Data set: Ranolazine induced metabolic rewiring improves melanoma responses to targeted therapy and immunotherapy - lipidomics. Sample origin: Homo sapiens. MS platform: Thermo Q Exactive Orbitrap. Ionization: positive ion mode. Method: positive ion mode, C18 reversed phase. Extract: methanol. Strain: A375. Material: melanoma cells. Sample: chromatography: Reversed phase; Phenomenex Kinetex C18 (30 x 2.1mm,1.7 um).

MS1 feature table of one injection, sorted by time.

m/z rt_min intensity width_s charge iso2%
1392.994 3.21 1.9e5 8 - -
681.603 3.21 1.9e5 5 - -
547.473 3.21 1.9e5 8 - -
1451.994 3.21 1.8e5 5 1 -
331.285 3.21 9.6e4 42 - -
299.258 3.21 9.1e4 104 - -
843.730 3.23 2.7e5 10 - -
786.637 3.23 2.7e5 5 - -
672.593 3.23 1.9e5 6 - -
631.567 3.23 1.8e5 6 - -
880.715 3.23 1.8e5 8 - -
625.520 3.23 1.6e5 8 - -
618.619 3.26 2.9e5 5 - -
662.645 3.26 2.4e5 6 - -
1497.053 3.26 1.5e5 5 - -
1397.020 3.28 2.7e5 6 1 -
1499.067 3.28 1.3e5 5 - -
922.725 3.28 1.2e5 9 - -
1379.992 3.28 1.2e5 5 - -
706.745 3.28 9.6e4 5 - -
704.581 3.28 9.1e4 27 - -
676.661 3.30 2.9e5 5 - -
886.726 3.30 1.8e5 5 - -
668.620 3.30 1.8e5 4 - -
491.297 3.30 6.9e4 6 - -
664.661 3.32 2.6e5 5 - -
1463.067 3.32 2.2e5 8 1 -
858.732 3.32 2.0e5 5 1 -
699.596 3.32 1.7e5 5 - -
635.598 3.36 2.6e5 4 1 -
696.651 3.36 1.9e5 4 - -
678.677 3.36 1.4e5 7 - -
661.614 3.36 7.2e4 7 - -
1480.103 3.39 7.7e4 5 - -
327.217 3.41 3.7e4 8 - -
724.683 3.43 1.8e5 4 - -
750.698 3.43 9.5e4 5 - -
199.170 3.45 4.5e4 9 - -
283.191 3.47 4.3e4 7 - -
868.740 3.50 1.4e5 6 - -
197.081 3.50 1.3e5 8 - -
792.708 3.50 1.1e5 5 - -
262.166 3.50 4.9e4 12 - -
255.196 3.50 4.7e4 8 - -
352.197 3.50 4.0e4 9 - -
153.128 3.50 4.0e4 5 - -
894.755 3.52 2.6e5 6 1 -
920.770 3.52 2.5e5 5 - -
844.740 3.52 1.6e5 5 - -
768.708 3.52 1.6e5 6 - -
320.171 3.52 4.8e4 9 - -
376.198 3.52 4.6e4 11 - -
360.201 3.52 4.2e4 8 - -
794.723 3.54 2.6e5 6 - -
870.754 3.54 2.6e5 6 1 -
860.770 3.56 2.9e5 4 - -
834.755 3.56 2.6e5 5 - -
702.619 3.56 2.1e5 5 - -
383.331 3.56 1.8e5 22 - -
974.815 3.56 1.7e5 5 - -
782.723 3.56 1.5e5 6 - -
466.260 3.56 1.4e5 83 - -
485.273 3.56 9.1e4 83 - -
432.260 3.56 8.4e4 91 - -
790.563 3.56 7.7e4 16 - -
329.196 3.56 6.5e4 89 - -
295.227 3.56 6.4e4 89 - -
360.238 3.56 6.2e4 85 - -
259.242 3.58 2.8e5 9 - -
699.606 3.58 2.7e5 5 - -
810.754 3.58 2.5e5 5 - -
215.180 3.58 2.5e5 9 - -
233.227 3.58 2.3e5 9 - -
478.317 3.58 2.1e5 96 - -
227.128 3.58 1.9e5 119 - -
695.573 3.58 1.8e5 5 - -
247.242 3.58 1.7e5 9 - -
201.164 3.58 1.6e5 9 - -
193.123 3.58 1.5e5 111 - -
217.195 3.58 1.5e5 9 - -
313.289 3.58 1.3e5 8 - -
239.128 3.58 1.2e5 100 - -
673.591 3.58 1.2e5 6 - -
139.112 3.58 1.1e5 105 - -
145.101 3.58 1.1e5 8 - -
163.148 3.58 1.1e5 12 - -
390.212 3.58 1.0e5 92 - -
490.338 3.58 1.0e5 12 - -
173.133 3.58 9.4e4 12 - -
245.227 3.58 9.2e4 8 - -
446.312 3.58 9.1e4 89 - -
205.195 3.58 8.8e4 10 - -
462.307 3.58 8.7e4 23 - -
205.123 3.58 8.2e4 92 - -
472.327 3.58 8.1e4 51 - -
161.096 3.58 8.0e4 89 - -
523.472 3.58 7.8e4 8 - -
339.181 3.58 7.8e4 90 - -
404.265 3.58 7.3e4 86 - -
467.263 3.58 7.2e4 87 - -
